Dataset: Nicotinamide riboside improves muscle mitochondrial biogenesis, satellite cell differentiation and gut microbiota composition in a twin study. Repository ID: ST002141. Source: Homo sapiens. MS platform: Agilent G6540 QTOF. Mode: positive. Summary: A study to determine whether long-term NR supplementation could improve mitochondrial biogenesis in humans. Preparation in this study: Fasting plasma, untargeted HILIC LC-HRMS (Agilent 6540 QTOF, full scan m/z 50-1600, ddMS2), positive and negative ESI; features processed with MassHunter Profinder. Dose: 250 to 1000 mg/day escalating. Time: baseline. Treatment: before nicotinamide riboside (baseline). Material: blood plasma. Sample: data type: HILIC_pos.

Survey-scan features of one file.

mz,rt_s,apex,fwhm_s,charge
1013.656,88,1.7e4,4,1
534.296,88,6.8e3,5,1
989.657,89,4.7e4,4,1
494.325,90,3.2e5,4,1
509.343,90,3.4e3,3,-
987.641,90,3.2e3,4,1
202.181,90,1.3e4,3,1
977.661,90,1.1e4,3,1
516.307,90,3.1e3,4,1
482.326,91,1.2e5,4,1
483.361,91,1.8e4,2,1
266.139,92,7.8e3,4,1
250.105,92,4.2e3,3,-
319.165,92,2.9e3,4,1
492.307,92,2.8e3,4,-
137.046,93,6.3e4,3,1
247.145,94,1.7e5,3,1
188.071,94,1.3e4,4,1
963.641,94,3.1e3,4,1
468.309,95,1.2e5,4,1
60.080,95,5.0e3,3,-
490.291,95,3.9e3,4,1
244.154,95,5.7e3,3,-
151.144,98,3.7e4,3,1
166.072,98,1.2e4,3,1
257.150,98,9.9e3,4,1
279.132,98,2.7e3,4,-
76.076,99,2.7e4,3,1
258.109,99,4.1e3,4,1
304.212,101,7.9e4,3,1
181.053,102,3.9e3,5,-
143.118,102,3.0e3,5,-
232.155,103,8.6e4,4,1
181.055,103,4.4e3,5,-
245.150,104,5.0e3,4,-
526.293,104,7.2e3,4,1
502.293,106,3.8e3,4,1
177.102,107,1.6e4,4,1
160.076,107,1.5e4,4,1
338.342,107,5.2e3,103,-
284.295,107,2.8e3,106,-
540.367,108,3.4e3,5,1
512.335,109,3.2e3,6,1
134.118,110,7.3e3,4,1
312.131,111,4.0e3,4,-
243.134,113,1.3e4,4,1
271.093,113,6.9e3,3,1
265.116,113,4.7e3,4,1
478.293,113,3.6e3,4,1
540.367,113,2.9e3,5,1
454.293,115,3.7e3,3,1
240.102,116,5.6e3,4,1
192.105,118,6.0e3,4,1
526.293,119,4.7e4,4,1
548.275,119,1.1e4,4,1
1051.577,119,3.5e3,3,1
243.134,121,5.7e3,4,-
524.274,121,5.6e3,5,1
352.166,121,4.6e3,4,1
502.293,121,2.3e4,4,1
512.335,123,2.4e4,6,1
482.324,123,1.1e4,4,1
504.305,123,4.7e3,5,1
103.955,124,2.8e3,103,-
265.119,126,1.1e5,4,1
287.100,126,4.2e4,4,1
309.156,126,1.5e4,5,1
480.308,126,1.2e4,5,1
551.211,126,6.0e3,4,1
303.073,126,5.4e3,4,1
130.050,126,4.1e3,5,-
478.293,129,2.3e4,4,1
500.275,129,7.0e3,9,1
310.311,130,3.9e3,107,-
144.102,132,3.9e3,4,1
454.293,132,1.8e4,4,1
476.275,132,6.3e3,5,1
130.061,134,2.9e3,4,-
160.133,135,9.5e4,4,1
121.051,135,9.4e3,105,-
218.139,135,7.7e4,4,1
482.405,136,4.2e3,103,1
296.150,137,3.7e3,4,1
299.139,137,2.8e3,6,-
146.980,143,4.4e3,104,-
137.071,144,2.3e4,4,1
144.982,146,8.6e3,104,-
276.181,154,9.7e3,4,1
118.086,154,4.9e3,104,1
299.140,161,2.7e3,6,1
426.210,177,5.3e3,6,1
84.911,188,4.9e3,4,-
85.028,192,5.6e3,6,-
204.123,194,2.3e6,6,1
145.050,194,6.8e3,6,1
144.102,194,4.7e3,5,-
242.079,197,1.0e4,4,1
626.689,198,3.4e3,7,-
878.573,198,3.4e3,7,-
710.650,198,3.2e3,7,-
